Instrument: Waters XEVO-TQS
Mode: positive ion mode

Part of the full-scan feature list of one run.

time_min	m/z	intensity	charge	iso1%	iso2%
7.94	657.682	3.6e7	-	-	-
7.94	423.425	3.2e7	-	-	-
7.94	422.208	3.2e7	-	-	-
7.97	568.310	4.4e7	-	-	-
7.97	568.374	3.9e7	-	-	-
7.97	568.438	3.8e7	-	-	-
7.97	568.182	3.6e7	-	-	-
7.97	568.246	3.5e7	-	-	-
7.97	567.990	3.1e7	-	-	-
7.97	568.630	2.8e7	-	-	-
7.97	423.361	2.7e7	-	-	-
8.00	253.748	1.0e8	-	-	-
8.00	251.443	9.3e7	-	-	-
8.00	253.556	8.5e7	-	-	-
8.00	252.404	5.6e7	-	-	-
8.00	253.428	5.2e7	-	-	-
8.00	568.502	3.9e7	-	-	-
8.04	254.325	6.2e7	-	-	-
8.04	847.946	3.6e7	-	-	-
8.04	849.226	3.5e7	-	-	-
8.04	251.379	3.3e7	-	-	-
8.04	574.008	3.0e7	-	-	-
8.04	570.102	3.0e7	-	-	-
8.04	569.846	2.8e7	-	-	-
8.07	849.418	3.9e7	-	-	-
8.07	422.080	3.6e7	-	-	-
8.07	849.162	3.5e7	-	-	-
8.07	422.144	3.4e7	-	-	-
8.07	570.038	3.3e7	-	-	-
8.07	849.674	3.3e7	-	-	-
8.07	424.193	3.1e7	-	-	-
8.07	565.685	3.1e7	-	-	-
8.07	569.718	2.8e7	-	-	-
8.11	849.482	4.0e7	-	-	-
8.11	172.168	3.7e7	-	-	-
8.11	278.529	3.3e7	-	-	-
8.11	574.072	2.9e7	-	-	-
8.14	278.977	6.2e7	-	-	-
8.14	278.657	5.5e7	-	-	-
8.14	699.935	3.6e7	-	-	-
8.14	571.831	3.5e7	-	-	-
8.14	571.767	3.4e7	-	-	-
8.14	571.639	3.4e7	-	-	-
8.14	848.906	3.0e7	-	-	-
8.17	279.041	6.1e7	-	-	-
8.17	278.913	6.0e7	-	-	-
8.17	278.785	5.9e7	-	-	-
8.17	278.849	5.8e7	-	-	-
8.17	279.233	5.6e7	-	-	-
8.17	279.297	5.1e7	-	-	-
8.17	279.361	3.7e7	-	-	-
8.17	327.000	3.6e7	-	-	-
8.17	571.703	3.4e7	-	-	-
8.17	628.681	3.2e7	-	-	-
8.17	716.772	3.2e7	-	-	-
8.17	832.518	3.1e7	-	-	-
8.17	565.621	3.0e7	-	-	-
8.21	279.105	6.0e7	-	-	-
8.21	279.169	5.7e7	-	-	-
8.21	278.721	5.4e7	-	-	-
8.21	278.593	5.3e7	-	-	-
8.21	171.784	4.5e7	-	-	-
8.21	171.976	4.3e7	-	-	-
8.21	172.040	4.2e7	-	-	-
8.21	171.720	4.2e7	-	-	-
8.21	171.912	4.1e7	-	-	-
8.21	655.378	4.0e7	-	-	-
8.21	171.848	4.0e7	-	-	-
8.21	171.656	4.0e7	-	-	-
8.21	358.310	3.9e7	-	-	-
8.21	805.374	3.7e7	-	-	-
8.21	849.290	3.7e7	-	-	-
8.21	363.496	3.4e7	-	-	-
8.21	761.265	3.3e7	-	-	-
8.21	172.232	3.3e7	-	-	-
8.21	760.817	3.2e7	-	-	-
8.21	805.502	3.2e7	-	-	-
8.24	849.546	4.1e7	-	-	-
8.24	849.610	3.6e7	-	-	-
8.24	595.455	3.3e7	-	-	-
8.31	849.354	3.6e7	-	-	-
8.31	805.054	3.3e7	-	-	-
8.34	469.266	1.0e8	-	-	-
8.38	700.063	1.0e8	-	-	-
8.38	788.793	9.3e7	-	-	-
8.38	788.089	8.4e7	-	-	-
8.38	521.125	3.8e7	-	-	-
8.38	499.678	3.5e7	-	-	-
8.41	656.786	1.0e8	-	-	-
8.41	536.299	9.9e7	-	-	-
8.41	656.082	9.3e7	-	-	-
8.41	656.018	8.2e7	-	-	-
8.41	536.363	8.2e7	-	-	-
8.41	536.427	7.4e7	-	-	-
8.41	657.298	7.2e7	-	-	-
8.41	657.362	6.2e7	-	-	-
8.41	657.426	6.0e7	-	-	-
8.41	657.490	6.0e7	-	-	-
8.41	655.954	6.0e7	-	-	-
8.41	657.554	5.8e7	-	-	-
